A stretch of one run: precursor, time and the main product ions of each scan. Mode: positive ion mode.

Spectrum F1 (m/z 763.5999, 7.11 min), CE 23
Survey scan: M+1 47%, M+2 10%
ion 184.0732: 100.0
ion 185.0771: 1.2
ion 578.5223: 3.3
ion 622.4874: 2.1
ion 623.5023: 2.1
ion 720.4644: 1.4
ion 763.5984: 23.1

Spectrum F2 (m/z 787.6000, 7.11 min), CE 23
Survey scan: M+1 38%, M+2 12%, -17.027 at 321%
ion 184.0733: 100.0
ion 185.0768: 1.0
ion 603.5322: 1.5
ion 646.4888: 2.0
ion 728.4839: 2.4
ion 744.4656: 1.7
ion 787.6042: 21.3

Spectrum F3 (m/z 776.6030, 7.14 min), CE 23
ion 184.0732: 84.3
ion 185.0769: 11.2
ion 339.2886: 1.2
ion 352.2845: 1.5
ion 591.5339: 100.0
ion 592.5381: 7.3
ion 635.5012: 4.7
ion 776.5988: 19.2

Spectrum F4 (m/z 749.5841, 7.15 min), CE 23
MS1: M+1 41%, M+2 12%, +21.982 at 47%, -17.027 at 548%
ion 184.0732: 100.0
ion 749.5834: 23.1

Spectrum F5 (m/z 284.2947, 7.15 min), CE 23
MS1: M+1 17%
ion 284.2945: 100.0

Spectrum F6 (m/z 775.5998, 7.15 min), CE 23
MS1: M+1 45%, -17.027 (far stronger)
ion 164.0082: 1.2
ion 184.0732: 98.2
ion 185.0769: 12.0
ion 352.2846: 1.3
ion 591.5338: 100.0
ion 592.5361: 3.8
ion 635.5011: 5.4
ion 733.4717: 1.1

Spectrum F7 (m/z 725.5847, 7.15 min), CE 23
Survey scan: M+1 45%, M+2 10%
ion 86.0964: 1.2
ion 184.0732: 100.0
ion 362.2772: 1.0
ion 542.4885: 2.3
ion 666.4824: 8.7
ion 725.5832: 27.7

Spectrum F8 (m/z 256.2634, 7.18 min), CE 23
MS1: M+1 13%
ion 256.2632: 100.0

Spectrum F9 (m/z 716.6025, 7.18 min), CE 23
ion 184.0733: 100.0
ion 251.2370: 1.1
ion 325.2737: 3.3
ion 536.5396: 12.8
ion 554.5505: 7.1
ion 575.5028: 81.3
ion 576.5065: 8.7

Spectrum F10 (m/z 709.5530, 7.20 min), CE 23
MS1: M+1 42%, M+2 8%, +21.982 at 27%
ion 184.0733: 3.5
ion 568.5342: 100.0
ion 569.5366: 4.2
ion 709.5476: 1.2

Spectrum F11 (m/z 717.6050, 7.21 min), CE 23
ion 184.0732: 100.0
ion 576.5066: 3.9

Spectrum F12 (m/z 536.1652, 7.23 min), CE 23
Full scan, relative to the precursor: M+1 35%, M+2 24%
ion 149.0446: 10.6
ion 167.0555: 9.5
ion 223.0637: 5.6
ion 239.0949: 6.4
ion 281.0509: 31.0
ion 299.0616: 100.0
ion 359.0290: 11.1
ion 415.0365: 51.3
ion 503.1070: 33.6
ion 519.1388: 6.1

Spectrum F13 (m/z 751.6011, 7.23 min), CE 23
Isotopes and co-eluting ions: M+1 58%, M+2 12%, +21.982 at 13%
ion 184.0731: 100.0
ion 185.0770: 2.5
ion 751.5967: 30.3

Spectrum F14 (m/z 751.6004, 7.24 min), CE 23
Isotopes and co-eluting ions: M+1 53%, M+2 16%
ion 164.0082: 1.7
ion 184.0732: 100.0
ion 185.0769: 13.6
ion 611.4999: 1.9
ion 709.4758: 1.4

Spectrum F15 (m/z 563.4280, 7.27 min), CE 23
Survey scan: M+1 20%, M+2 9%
ion 563.4271: 100.0
ion 563.5013: 11.6

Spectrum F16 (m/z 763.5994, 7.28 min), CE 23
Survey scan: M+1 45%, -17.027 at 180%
ion 184.0732: 100.0
ion 763.5995: 22.8

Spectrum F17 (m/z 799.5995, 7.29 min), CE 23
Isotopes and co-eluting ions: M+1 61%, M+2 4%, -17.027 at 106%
ion 184.0732: 100.0
ion 207.9981: 4.7
ion 592.5364: 1.2
ion 659.4984: 1.6
ion 682.5141: 1.9
ion 741.5867: 4.5
ion 757.4773: 1.2
ion 799.5974: 20.0

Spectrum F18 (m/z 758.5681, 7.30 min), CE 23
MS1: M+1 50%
ion 184.0732: 100.0
ion 758.5682: 22.4

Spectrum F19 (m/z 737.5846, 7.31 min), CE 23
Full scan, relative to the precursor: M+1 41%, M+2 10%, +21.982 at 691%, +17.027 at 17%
ion 184.0732: 100.0
ion 596.5566: 4.0
ion 737.5831: 22.8

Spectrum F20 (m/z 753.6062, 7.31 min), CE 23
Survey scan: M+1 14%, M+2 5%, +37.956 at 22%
ion 164.0083: 12.9
ion 184.0732: 100.0
ion 185.0768: 22.2
ion 186.0776: 8.3
ion 570.5211: 3.7
ion 590.5215: 3.2
ion 612.5039: 11.4
ion 694.5133: 15.1
ion 710.4802: 13.1
ion 753.6003: 31.4

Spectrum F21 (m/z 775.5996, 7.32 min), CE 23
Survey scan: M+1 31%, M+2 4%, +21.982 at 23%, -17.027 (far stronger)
ion 184.0731: 100.0
ion 185.0769: 1.9
ion 591.5330: 2.6
ion 592.5230: 1.7
ion 635.5002: 2.0
ion 716.5168: 3.8
ion 733.4753: 1.3
ion 775.5955: 28.4

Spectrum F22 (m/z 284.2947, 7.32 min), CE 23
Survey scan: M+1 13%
ion 284.2944: 100.0

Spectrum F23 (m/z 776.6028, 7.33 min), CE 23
ion 164.0084: 9.3
ion 184.0733: 100.0
ion 185.0769: 10.9
ion 591.5344: 26.5
ion 592.5374: 1.7
ion 613.5188: 2.8
ion 635.5003: 24.5
ion 636.5047: 1.9
ion 733.4767: 18.4
ion 776.6012: 22.0

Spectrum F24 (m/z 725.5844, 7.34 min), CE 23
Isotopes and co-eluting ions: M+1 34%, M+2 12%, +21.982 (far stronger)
ion 184.0732: 100.0
ion 361.2737: 1.7
ion 362.2768: 1.8
ion 666.4827: 3.3
ion 725.5843: 22.4

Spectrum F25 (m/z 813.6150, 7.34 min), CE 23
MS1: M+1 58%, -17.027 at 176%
ion 184.0732: 100.0
ion 207.9982: 18.4
ion 209.0020: 1.9
ion 606.5526: 4.2
ion 628.5354: 3.7
ion 629.5495: 1.3
ion 726.5105: 1.9
ion 813.6198: 21.4

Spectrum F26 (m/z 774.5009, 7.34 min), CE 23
ion 86.0965: 3.3
ion 146.9819: 7.1
ion 184.0733: 100.0
ion 185.0770: 16.6
ion 186.0777: 4.8
ion 590.5164: 4.6
ion 591.5198: 13.4
ion 714.5080: 5.1
ion 715.5120: 23.9
ion 774.4991: 77.9

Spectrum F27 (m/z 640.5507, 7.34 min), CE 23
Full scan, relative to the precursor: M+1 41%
ion 81.9766: 64.4
ion 82.9592: 82.2
ion 95.0931: 75.5
ion 137.0688: 94.5
ion 154.1851: 74.7
ion 214.0125: 82.1
ion 279.2872: 100.0
ion 366.2430: 81.5
ion 486.4614: 78.6
ion 575.1562: 76.9

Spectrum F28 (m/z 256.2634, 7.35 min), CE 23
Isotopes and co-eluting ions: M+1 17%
ion 256.2632: 100.0

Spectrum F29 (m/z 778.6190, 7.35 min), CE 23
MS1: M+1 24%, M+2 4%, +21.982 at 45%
ion 164.0083: 1.5
ion 184.0732: 100.0
ion 185.0769: 13.2
ion 524.2740: 1.4
ion 593.5410: 1.1
ion 637.5174: 38.5
ion 638.5216: 3.0
ion 735.4833: 2.8
ion 778.6160: 26.2

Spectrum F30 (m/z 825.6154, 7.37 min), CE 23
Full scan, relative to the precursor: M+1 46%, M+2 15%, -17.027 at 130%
ion 184.0732: 100.0
ion 738.5070: 1.7
ion 825.6153: 26.0

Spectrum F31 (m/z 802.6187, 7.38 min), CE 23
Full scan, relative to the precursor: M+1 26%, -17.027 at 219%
ion 184.0732: 100.0
ion 185.0770: 12.2
ion 617.5488: 2.6
ion 661.5114: 1.0
ion 759.4880: 1.2
ion 802.6182: 27.5

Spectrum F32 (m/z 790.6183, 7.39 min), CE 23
ion 164.0081: 2.6
ion 184.0733: 100.0
ion 185.0769: 12.3
ion 352.2848: 1.6
ion 605.5496: 91.6
ion 606.5525: 5.0
ion 649.5154: 5.8
ion 731.4850: 3.6
ion 747.4904: 3.5
ion 790.6220: 21.1

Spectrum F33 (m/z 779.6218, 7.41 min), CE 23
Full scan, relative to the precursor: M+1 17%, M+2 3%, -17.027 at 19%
ion 86.0965: 1.6
ion 184.0732: 100.0
ion 185.0769: 22.1
ion 186.0777: 9.7
ion 597.4837: 2.0
ion 638.5221: 6.6
ion 639.5328: 1.9
ion 721.4765: 2.9
ion 779.6192: 31.0

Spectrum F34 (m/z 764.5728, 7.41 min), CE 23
ion 85.1012: 2.7
ion 102.1277: 46.9
ion 164.0082: 2.6
ion 184.0732: 100.0
ion 185.0769: 12.6
ion 551.3292: 1.7
ion 607.3898: 7.0
ion 623.4990: 5.0
ion 663.4527: 11.8
ion 721.4778: 3.5

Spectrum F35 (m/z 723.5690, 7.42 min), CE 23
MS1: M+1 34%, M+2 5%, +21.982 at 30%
ion 184.0733: 2.5
ion 361.2737: 3.7
ion 364.2608: 1.3
ion 582.5497: 100.0
ion 583.5540: 2.8
ion 608.3945: 1.1
ion 664.4572: 2.0

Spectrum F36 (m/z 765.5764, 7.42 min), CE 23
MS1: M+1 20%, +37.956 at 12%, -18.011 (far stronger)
ion 102.1277: 73.5
ion 103.1310: 10.1
ion 164.0084: 4.6
ion 184.0733: 100.0
ion 185.0768: 15.2
ion 186.0777: 5.1
ion 608.3937: 10.9
ion 624.5028: 7.8
ion 664.4565: 17.3
ion 722.4813: 5.8

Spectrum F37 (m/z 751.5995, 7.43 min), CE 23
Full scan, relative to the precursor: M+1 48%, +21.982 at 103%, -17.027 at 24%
ion 184.0732: 100.0
ion 751.5991: 23.4

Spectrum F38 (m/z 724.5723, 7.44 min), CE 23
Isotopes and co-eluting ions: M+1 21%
ion 184.0733: 5.4
ion 203.0816: 1.6
ion 203.1795: 2.4
ion 269.2263: 1.4
ion 361.2734: 35.0
ion 364.2608: 9.3
ion 582.5495: 8.6
ion 583.5529: 100.0
ion 584.5560: 1.5
ion 665.4608: 1.1

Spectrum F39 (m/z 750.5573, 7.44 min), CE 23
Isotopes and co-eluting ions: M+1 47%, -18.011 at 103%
ion 88.1121: 17.4
ion 184.0732: 100.0
ion 185.0769: 3.0
ion 186.0775: 1.6
ion 361.2738: 4.7
ion 387.2899: 1.8
ion 390.2768: 1.5
ion 607.3893: 2.0
ion 609.5194: 1.5
ion 663.4540: 3.0

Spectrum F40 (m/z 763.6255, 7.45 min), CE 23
ion 102.1278: 3.2
ion 184.0733: 100.0
ion 763.6177: 54.4

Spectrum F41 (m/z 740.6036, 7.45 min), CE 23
ion 120.9660: 10.5
ion 164.0083: 81.4
ion 184.0732: 100.0
ion 185.0769: 14.6
ion 577.5184: 23.4
ion 599.5002: 62.7
ion 600.5036: 5.2
ion 697.4765: 75.3
ion 698.4804: 9.8
ion 740.6022: 24.2

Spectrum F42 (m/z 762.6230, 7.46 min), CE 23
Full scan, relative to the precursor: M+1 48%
ion 102.1277: 5.5
ion 184.0732: 100.0
ion 185.0773: 1.2
ion 664.4568: 1.4

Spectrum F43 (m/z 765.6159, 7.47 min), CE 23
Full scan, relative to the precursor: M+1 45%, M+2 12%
ion 102.1277: 1.1
ion 184.0732: 100.0
ion 185.0769: 12.8
ion 625.5167: 1.3

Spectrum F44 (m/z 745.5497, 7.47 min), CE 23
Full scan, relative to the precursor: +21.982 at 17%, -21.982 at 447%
ion 120.9661: 1.1
ion 164.0083: 11.1
ion 184.0732: 100.0
ion 185.0770: 2.9
ion 582.5499: 2.9
ion 603.5331: 1.1
ion 604.5350: 20.3
ion 702.5081: 11.0
ion 745.5505: 22.8

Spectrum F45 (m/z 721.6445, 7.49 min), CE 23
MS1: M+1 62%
ion 184.0733: 27.8
ion 185.0771: 5.5
ion 186.0776: 1.7
ion 380.3158: 2.1
ion 578.5213: 1.1
ion 579.5262: 1.0
ion 580.5293: 6.3
ion 581.5414: 0.8
ion 597.4863: 1.4
ion 721.6440: 100.0

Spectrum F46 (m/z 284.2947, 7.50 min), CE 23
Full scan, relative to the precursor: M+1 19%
ion 284.2943: 100.0

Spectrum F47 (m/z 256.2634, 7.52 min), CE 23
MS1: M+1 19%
ion 256.2632: 100.0

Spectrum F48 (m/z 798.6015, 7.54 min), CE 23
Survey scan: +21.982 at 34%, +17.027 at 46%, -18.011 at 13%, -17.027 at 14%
ion 86.0964: 1.7
ion 162.9559: 2.8
ion 184.0732: 100.0
ion 185.0769: 3.5
ion 207.9983: 3.3
ion 616.5329: 1.7
ion 657.5703: 1.5
ion 739.4626: 9.5
ion 740.5315: 1.3
ion 798.6080: 20.3

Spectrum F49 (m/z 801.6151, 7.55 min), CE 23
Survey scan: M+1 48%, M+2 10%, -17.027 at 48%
ion 184.0732: 100.0
ion 801.6141: 24.8

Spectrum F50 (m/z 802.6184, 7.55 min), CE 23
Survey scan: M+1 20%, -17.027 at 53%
ion 184.0733: 100.0
ion 185.0770: 11.9
ion 802.6187: 24.5

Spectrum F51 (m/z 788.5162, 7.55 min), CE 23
ion 86.0964: 11.2
ion 146.9817: 25.0
ion 184.0732: 100.0
ion 185.0768: 6.4
ion 583.5530: 7.9
ion 604.5314: 21.7
ion 605.5350: 40.1
ion 728.5236: 26.0
ion 729.5270: 82.4
ion 788.5147: 83.8

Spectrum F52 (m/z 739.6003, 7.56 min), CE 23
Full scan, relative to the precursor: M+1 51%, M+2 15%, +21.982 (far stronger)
ion 184.0731: 100.0
ion 185.0771: 1.1
ion 349.2733: 1.8
ion 350.2768: 1.6
ion 361.2735: 1.7
ion 362.2773: 2.2
ion 599.4956: 1.0
ion 680.4987: 2.3
ion 697.4764: 1.0
ion 739.5994: 22.5

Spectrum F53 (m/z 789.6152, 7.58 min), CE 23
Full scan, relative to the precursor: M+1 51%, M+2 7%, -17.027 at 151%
ion 184.0731: 100.0
ion 606.5392: 1.1
ion 730.5308: 2.5
ion 789.6111: 27.3

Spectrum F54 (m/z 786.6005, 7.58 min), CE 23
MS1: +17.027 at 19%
ion 86.0965: 1.0
ion 184.0732: 100.0
ion 727.5144: 1.3
ion 728.5232: 1.2
ion 786.5988: 25.9

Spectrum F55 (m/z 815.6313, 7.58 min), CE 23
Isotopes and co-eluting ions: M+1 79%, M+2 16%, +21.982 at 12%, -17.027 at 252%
ion 86.0964: 1.2
ion 164.0083: 1.5
ion 184.0732: 100.0
ion 185.0772: 1.4
ion 630.5508: 1.9
ion 631.5620: 1.5
ion 674.5187: 3.9
ion 756.4875: 3.0
ion 772.4965: 3.5
ion 815.6287: 21.4

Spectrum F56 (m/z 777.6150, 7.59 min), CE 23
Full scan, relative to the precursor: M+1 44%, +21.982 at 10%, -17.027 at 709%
ion 184.0732: 100.0
ion 777.6147: 23.7

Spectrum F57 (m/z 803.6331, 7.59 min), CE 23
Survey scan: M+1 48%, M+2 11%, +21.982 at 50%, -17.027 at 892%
ion 86.0964: 1.5
ion 162.9557: 2.6
ion 184.0731: 100.0
ion 185.0769: 5.8
ion 186.0775: 1.7
ion 207.9982: 1.1
ion 744.4977: 11.3
ion 803.6388: 19.8

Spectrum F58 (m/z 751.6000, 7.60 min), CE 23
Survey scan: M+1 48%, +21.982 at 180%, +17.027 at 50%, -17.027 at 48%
ion 184.0732: 100.0
ion 610.5743: 1.1
ion 751.5992: 22.0

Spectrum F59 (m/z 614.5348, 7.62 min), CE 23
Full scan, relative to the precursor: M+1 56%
ion 67.9054: 20.4
ion 107.0486: 19.0
ion 133.0863: 22.4
ion 202.0895: 33.9
ion 357.0666: 22.4
ion 397.3302: 27.2
ion 415.2549: 18.9
ion 425.3628: 100.0
ion 453.3933: 56.6
ion 614.5286: 93.0

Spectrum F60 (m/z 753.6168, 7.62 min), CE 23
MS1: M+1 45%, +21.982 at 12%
ion 120.9660: 1.9
ion 164.0083: 19.1
ion 184.0732: 100.0
ion 185.0768: 14.4
ion 591.5342: 4.6
ion 613.5156: 15.6
ion 614.5201: 1.8
ion 630.5452: 1.8
ion 711.4922: 18.3
ion 712.4953: 1.9

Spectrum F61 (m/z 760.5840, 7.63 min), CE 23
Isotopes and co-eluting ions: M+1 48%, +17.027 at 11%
ion 184.0732: 100.0
ion 760.5843: 24.2

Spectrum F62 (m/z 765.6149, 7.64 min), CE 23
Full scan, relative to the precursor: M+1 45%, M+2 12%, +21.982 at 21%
ion 184.0732: 100.0
ion 765.6149: 26.3

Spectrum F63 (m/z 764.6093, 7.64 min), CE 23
ion 184.0731: 100.0
ion 185.0768: 1.5
ion 500.3943: 1.4
ion 623.5378: 2.6

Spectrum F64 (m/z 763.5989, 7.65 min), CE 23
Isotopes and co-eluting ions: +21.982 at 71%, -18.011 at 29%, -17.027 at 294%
ion 184.0732: 100.0
ion 185.0769: 13.2
ion 186.0777: 9.0
ion 378.2753: 1.0
ion 385.2733: 2.9
ion 386.2770: 4.1
ion 622.5711: 4.7
ion 623.5374: 1.4
ion 763.5957: 25.4

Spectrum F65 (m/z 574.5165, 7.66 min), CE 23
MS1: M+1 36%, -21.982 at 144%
ion 574.5163: 100.0

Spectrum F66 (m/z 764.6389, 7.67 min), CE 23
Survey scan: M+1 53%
ion 184.0732: 82.2
ion 185.0770: 1.3
ion 482.3828: 0.8
ion 500.3945: 4.6
ion 623.5388: 2.1
ion 764.6387: 100.0

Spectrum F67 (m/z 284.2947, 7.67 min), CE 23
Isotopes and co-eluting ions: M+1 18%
ion 284.2945: 100.0

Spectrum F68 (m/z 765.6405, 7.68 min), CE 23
ion 184.0731: 100.0

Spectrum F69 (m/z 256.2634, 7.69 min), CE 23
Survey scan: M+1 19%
ion 256.2632: 100.0

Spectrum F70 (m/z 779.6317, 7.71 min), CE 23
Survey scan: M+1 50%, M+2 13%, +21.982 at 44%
ion 184.0732: 100.0
ion 185.0771: 1.3
ion 779.6298: 28.0

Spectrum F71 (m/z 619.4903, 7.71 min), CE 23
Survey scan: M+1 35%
ion 619.4894: 100.0

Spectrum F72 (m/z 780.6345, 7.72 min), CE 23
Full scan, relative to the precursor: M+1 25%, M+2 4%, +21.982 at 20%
ion 184.0730: 100.0
ion 185.0768: 12.3
ion 780.6334: 28.7

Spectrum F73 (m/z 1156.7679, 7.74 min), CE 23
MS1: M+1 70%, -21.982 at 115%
ion 1156.7678: 100.0

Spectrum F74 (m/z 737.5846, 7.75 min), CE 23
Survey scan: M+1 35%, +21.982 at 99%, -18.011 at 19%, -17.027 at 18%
ion 146.9818: 7.0
ion 184.0733: 30.2
ion 361.2737: 1.9
ion 591.5345: 3.7
ion 596.5654: 100.0
ion 597.5699: 1.9
ion 613.5154: 13.3
ion 639.5314: 1.3
ion 694.4846: 1.2
ion 737.5856: 5.7

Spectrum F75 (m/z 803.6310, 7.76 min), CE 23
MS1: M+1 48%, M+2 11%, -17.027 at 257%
ion 184.0732: 100.0
ion 620.5539: 1.1
ion 744.5522: 2.3
ion 803.6293: 28.1

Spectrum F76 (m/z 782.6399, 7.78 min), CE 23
ion 86.0964: 5.8
ion 146.9817: 8.6
ion 184.0732: 100.0
ion 185.0768: 21.5
ion 186.0776: 18.8
ion 577.5187: 4.4
ion 599.5001: 22.0
ion 641.5488: 15.7
ion 723.4908: 36.7
ion 782.6389: 20.8

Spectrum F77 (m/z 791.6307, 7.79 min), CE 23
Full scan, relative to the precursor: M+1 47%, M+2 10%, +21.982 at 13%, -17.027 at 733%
ion 184.0733: 100.0
ion 185.0768: 1.1
ion 606.5532: 1.5
ion 791.6310: 21.7

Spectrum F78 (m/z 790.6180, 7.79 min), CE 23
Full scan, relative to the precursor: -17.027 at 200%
ion 184.0732: 100.0
ion 185.0769: 7.4
ion 186.0777: 1.2
ion 605.5495: 18.2
ion 606.5529: 1.2
ion 649.5153: 1.0
ion 731.5473: 1.0
ion 790.6202: 19.6

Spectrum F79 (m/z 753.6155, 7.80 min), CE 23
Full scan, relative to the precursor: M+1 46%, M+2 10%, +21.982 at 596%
ion 184.0732: 100.0
ion 185.0770: 1.1
ion 364.2918: 1.2
ion 753.6147: 26.5

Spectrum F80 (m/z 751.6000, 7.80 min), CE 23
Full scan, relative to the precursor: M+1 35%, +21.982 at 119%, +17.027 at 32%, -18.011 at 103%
ion 164.0083: 1.3
ion 184.0732: 100.0
ion 185.0770: 2.9
ion 186.0776: 1.7
ion 363.2892: 2.6
ion 390.2777: 1.0
ion 708.5017: 3.8
ion 751.6047: 19.5

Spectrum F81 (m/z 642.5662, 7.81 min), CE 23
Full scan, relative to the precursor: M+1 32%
ion 102.1279: 33.5
ion 135.0808: 30.7
ion 162.0767: 21.1
ion 191.1065: 61.7
ion 254.3217: 23.4
ion 281.1958: 24.1
ion 325.1808: 26.7
ion 452.3155: 24.0
ion 457.0780: 23.8
ion 642.5573: 100.0

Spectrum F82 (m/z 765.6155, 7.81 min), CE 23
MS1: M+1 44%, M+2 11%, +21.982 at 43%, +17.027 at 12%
ion 184.0732: 100.0
ion 765.6152: 25.7

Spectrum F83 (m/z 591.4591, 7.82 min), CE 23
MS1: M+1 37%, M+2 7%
ion 591.4582: 100.0

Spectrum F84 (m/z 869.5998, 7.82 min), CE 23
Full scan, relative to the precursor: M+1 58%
ion 146.9817: 1.7
ion 596.5664: 1.3
ion 618.5468: 6.9
ion 742.5392: 26.0
ion 784.5711: 1.1
ion 801.6122: 100.0
ion 802.6164: 3.1
ion 809.5822: 1.1

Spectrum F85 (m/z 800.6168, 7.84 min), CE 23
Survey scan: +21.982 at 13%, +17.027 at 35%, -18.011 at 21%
ion 86.0964: 1.7
ion 146.9817: 1.9
ion 184.0731: 100.0
ion 185.0770: 2.2
ion 617.5399: 2.6
ion 618.5461: 2.6
ion 741.5325: 3.8
ion 742.5394: 4.5
ion 800.6133: 29.6

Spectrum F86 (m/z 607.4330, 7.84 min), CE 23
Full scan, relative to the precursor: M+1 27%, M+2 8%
ion 65.0152: 5.8
ion 108.9157: 5.6
ion 134.0554: 5.2
ion 228.9637: 7.4
ion 241.9012: 5.7
ion 266.2553: 5.9
ion 495.2653: 75.1
ion 548.8656: 5.4
ion 551.3280: 100.0
ion 607.4398: 89.5

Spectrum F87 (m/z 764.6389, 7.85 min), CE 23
ion 102.1277: 4.6
ion 184.0732: 100.0
ion 185.0767: 2.6
ion 378.2767: 1.3
ion 387.2894: 5.1
ion 500.3941: 1.5
ion 623.5851: 4.5
ion 764.6398: 39.6

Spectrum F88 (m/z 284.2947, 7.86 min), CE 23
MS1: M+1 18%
ion 284.2946: 100.0

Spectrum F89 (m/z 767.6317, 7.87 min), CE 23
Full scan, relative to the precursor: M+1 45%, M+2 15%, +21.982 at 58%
ion 164.0083: 1.2
ion 184.0733: 100.0
ion 185.0771: 6.6
ion 186.0778: 2.8
ion 515.3857: 1.1
ion 627.5312: 1.1
ion 725.5075: 1.0
ion 767.6299: 46.5

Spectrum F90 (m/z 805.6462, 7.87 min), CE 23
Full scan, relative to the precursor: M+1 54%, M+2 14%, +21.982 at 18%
ion 184.0732: 100.0
ion 185.0769: 4.5
ion 186.0776: 1.8
ion 805.6444: 26.1

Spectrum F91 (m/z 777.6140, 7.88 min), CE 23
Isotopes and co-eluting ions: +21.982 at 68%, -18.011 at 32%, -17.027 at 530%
ion 184.0731: 100.0
ion 185.0769: 11.5
ion 186.0776: 8.2
ion 187.0803: 1.1
ion 385.2732: 1.3
ion 386.2769: 1.5
ion 592.5372: 2.5
ion 636.5886: 1.1
ion 777.6115: 26.0

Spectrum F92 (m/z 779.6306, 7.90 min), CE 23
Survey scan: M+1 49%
ion 184.0732: 100.0
ion 779.6306: 24.9

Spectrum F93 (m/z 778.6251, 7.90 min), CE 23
ion 184.0732: 100.0
ion 185.0768: 1.9
ion 778.6227: 13.0

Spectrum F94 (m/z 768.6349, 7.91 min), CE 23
ion 120.9662: 5.0
ion 164.0084: 33.2
ion 184.0733: 100.0
ion 185.0771: 12.4
ion 605.5498: 9.9
ion 627.5314: 26.6
ion 645.5441: 1.8
ion 709.5092: 3.3
ion 725.5081: 33.4
ion 768.6329: 45.7

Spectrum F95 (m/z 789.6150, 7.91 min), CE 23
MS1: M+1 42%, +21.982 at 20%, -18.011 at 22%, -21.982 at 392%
ion 86.0964: 2.6
ion 146.9818: 5.3
ion 184.0732: 100.0
ion 185.0769: 5.3
ion 186.0776: 2.7
ion 584.5635: 2.6
ion 605.5486: 3.0
ion 606.5460: 9.9
ion 730.5388: 22.3
ion 789.6141: 58.0

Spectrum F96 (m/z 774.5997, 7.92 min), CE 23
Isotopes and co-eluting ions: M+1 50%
ion 184.0732: 100.0
ion 774.5997: 25.0

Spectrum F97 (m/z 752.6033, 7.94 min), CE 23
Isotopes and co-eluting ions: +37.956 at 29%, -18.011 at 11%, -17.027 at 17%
ion 184.0733: 100.0
ion 185.0771: 9.2
ion 264.2686: 9.9
ion 361.2738: 38.9
ion 392.2924: 14.3
ion 572.5764: 4.7
ion 610.5836: 3.0
ion 611.5852: 32.7
ion 709.5123: 3.2
ion 752.6131: 15.1

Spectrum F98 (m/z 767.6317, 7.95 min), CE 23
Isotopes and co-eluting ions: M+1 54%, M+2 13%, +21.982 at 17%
ion 120.9660: 2.4
ion 164.0083: 18.9
ion 184.0732: 100.0
ion 185.0770: 20.9
ion 186.0776: 9.8
ion 606.5534: 5.1
ion 628.5314: 16.7
ion 629.5485: 8.8
ion 710.5209: 10.5
ion 726.5115: 18.1

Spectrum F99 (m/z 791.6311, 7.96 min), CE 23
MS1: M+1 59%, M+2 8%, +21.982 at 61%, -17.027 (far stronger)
ion 86.0964: 1.0
ion 184.0731: 100.0
ion 185.0768: 1.9
ion 606.5528: 5.1
ion 732.5484: 1.8
ion 791.6274: 27.0

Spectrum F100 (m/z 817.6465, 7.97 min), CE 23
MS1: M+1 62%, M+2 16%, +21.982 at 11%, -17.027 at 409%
ion 86.0963: 1.0
ion 162.9557: 1.1
ion 184.0732: 100.0
ion 185.0775: 1.1
ion 758.5125: 5.0
ion 775.5209: 1.0
ion 817.6446: 21.8

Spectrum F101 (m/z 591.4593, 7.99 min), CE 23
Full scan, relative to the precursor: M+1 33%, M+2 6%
ion 591.4588: 100.0
ion 591.5302: 5.7

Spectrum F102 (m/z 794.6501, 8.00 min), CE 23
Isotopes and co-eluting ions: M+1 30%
ion 86.0963: 1.2
ion 164.0082: 4.2
ion 184.0732: 100.0
ion 185.0768: 12.0
ion 611.4968: 1.9
ion 631.5637: 1.4
ion 653.5458: 4.7
ion 735.4870: 2.7
ion 751.5228: 4.3
ion 794.6477: 24.2

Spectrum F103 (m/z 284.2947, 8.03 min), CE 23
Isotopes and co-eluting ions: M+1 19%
ion 284.2944: 100.0

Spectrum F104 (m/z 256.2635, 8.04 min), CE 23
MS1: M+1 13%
ion 256.2632: 100.0

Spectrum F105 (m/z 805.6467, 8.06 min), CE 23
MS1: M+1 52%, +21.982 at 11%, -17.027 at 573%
ion 184.0730: 100.0
ion 185.0765: 1.4
ion 805.6454: 23.8

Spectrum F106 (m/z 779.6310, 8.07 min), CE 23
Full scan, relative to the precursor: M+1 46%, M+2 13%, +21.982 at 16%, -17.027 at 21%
ion 184.0732: 100.0
ion 779.6308: 23.6

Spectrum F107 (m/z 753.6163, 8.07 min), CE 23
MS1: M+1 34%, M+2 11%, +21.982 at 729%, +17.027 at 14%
ion 184.0733: 70.9
ion 185.0767: 11.0
ion 363.2893: 16.4
ion 364.2610: 12.2
ion 377.3050: 100.0
ion 378.2769: 25.5
ion 391.3206: 49.3
ion 392.2926: 5.1
ion 613.5541: 3.4
ion 695.5037: 6.2

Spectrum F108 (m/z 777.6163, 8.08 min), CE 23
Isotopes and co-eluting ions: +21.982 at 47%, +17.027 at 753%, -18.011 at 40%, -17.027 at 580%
ion 164.0083: 3.6
ion 184.0732: 100.0
ion 185.0770: 7.0
ion 186.0776: 4.7
ion 592.5372: 6.0
ion 636.5381: 1.3
ion 636.5973: 5.7
ion 734.5168: 11.9
ion 735.5289: 1.4
ion 777.6273: 21.0

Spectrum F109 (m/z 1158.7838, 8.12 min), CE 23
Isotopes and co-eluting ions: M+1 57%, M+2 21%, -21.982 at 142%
ion 1158.7833: 100.0

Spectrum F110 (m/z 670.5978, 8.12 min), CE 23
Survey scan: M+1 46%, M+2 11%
ion 102.1276: 100.0
ion 102.9666: 22.2
ion 228.9677: 50.4
ion 264.9688: 21.8
ion 670.5887: 73.5

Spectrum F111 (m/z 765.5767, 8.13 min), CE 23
ion 85.1011: 3.1
ion 102.1276: 49.3
ion 103.1310: 7.1
ion 184.0731: 100.0
ion 552.3320: 1.4
ion 607.3896: 2.5
ion 608.3937: 6.4
ion 624.5958: 3.2
ion 663.4528: 1.6
ion 664.4558: 11.6

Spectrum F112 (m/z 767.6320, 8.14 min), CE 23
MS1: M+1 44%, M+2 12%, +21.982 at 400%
ion 102.1277: 5.2
ion 103.1310: 2.1
ion 184.0733: 100.0
ion 185.0770: 3.1
ion 186.0779: 1.1
ion 582.5512: 1.1
ion 666.4618: 1.3
ion 767.6312: 31.4

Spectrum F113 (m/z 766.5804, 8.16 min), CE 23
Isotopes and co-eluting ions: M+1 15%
ion 102.1276: 82.4
ion 103.1310: 21.7
ion 184.0732: 100.0
ion 185.0770: 10.2
ion 264.2685: 10.9
ion 586.5912: 5.5
ion 608.3925: 5.0
ion 609.3964: 10.0
ion 664.4562: 7.0
ion 665.4592: 18.8

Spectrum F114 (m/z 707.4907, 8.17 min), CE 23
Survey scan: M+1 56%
ion 130.0106: 15.6
ion 177.8705: 15.3
ion 184.0734: 74.0
ion 202.0894: 30.3
ion 378.3160: 14.9
ion 566.5592: 46.2
ion 607.3906: 51.2
ion 625.8071: 15.6
ion 663.4528: 100.0
ion 707.4826: 30.0

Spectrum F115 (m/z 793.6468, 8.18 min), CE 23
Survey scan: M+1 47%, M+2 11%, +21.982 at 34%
ion 184.0731: 100.0
ion 793.6462: 25.7

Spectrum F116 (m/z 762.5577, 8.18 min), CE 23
ion 100.1121: 17.3
ion 184.0732: 100.0
ion 185.0769: 4.7
ion 186.0780: 1.5
ion 385.2727: 1.4
ion 577.5184: 1.9
ion 607.3915: 1.4
ion 621.5723: 1.5
ion 638.5850: 1.9
ion 663.4539: 2.0

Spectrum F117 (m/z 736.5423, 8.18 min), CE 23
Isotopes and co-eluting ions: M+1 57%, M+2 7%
ion 184.0733: 100.0
ion 185.0772: 18.7
ion 186.0780: 6.7
ion 228.9723: 3.5
ion 551.3260: 12.7
ion 607.3904: 45.1
ion 608.3941: 4.1
ion 663.4525: 74.1
ion 664.4597: 4.0
ion 736.5355: 4.2

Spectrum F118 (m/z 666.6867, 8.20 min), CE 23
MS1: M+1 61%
ion 102.1277: 11.9
ion 281.2961: 6.4
ion 309.3264: 6.7
ion 497.2731: 15.7
ion 498.2756: 10.2
ion 553.3351: 39.7
ion 554.3381: 69.2
ion 565.5666: 58.5
ion 609.3967: 27.0
ion 610.4000: 100.0

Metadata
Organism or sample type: Homo sapiens
MS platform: Thermo Orbitrap Exploris 240
Preparation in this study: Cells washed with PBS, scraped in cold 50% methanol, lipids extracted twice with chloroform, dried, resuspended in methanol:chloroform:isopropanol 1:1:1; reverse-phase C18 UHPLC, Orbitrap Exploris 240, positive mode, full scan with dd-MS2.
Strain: HFF-hTERT fibroblasts
Time: 72 hours post infection
Treatment: mock infection
Material: cultured fibroblast cells
This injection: chromatography: Reversed phase; Phenomenex Kinetex C18 (100 x 2.1mm,2.6um)
Project: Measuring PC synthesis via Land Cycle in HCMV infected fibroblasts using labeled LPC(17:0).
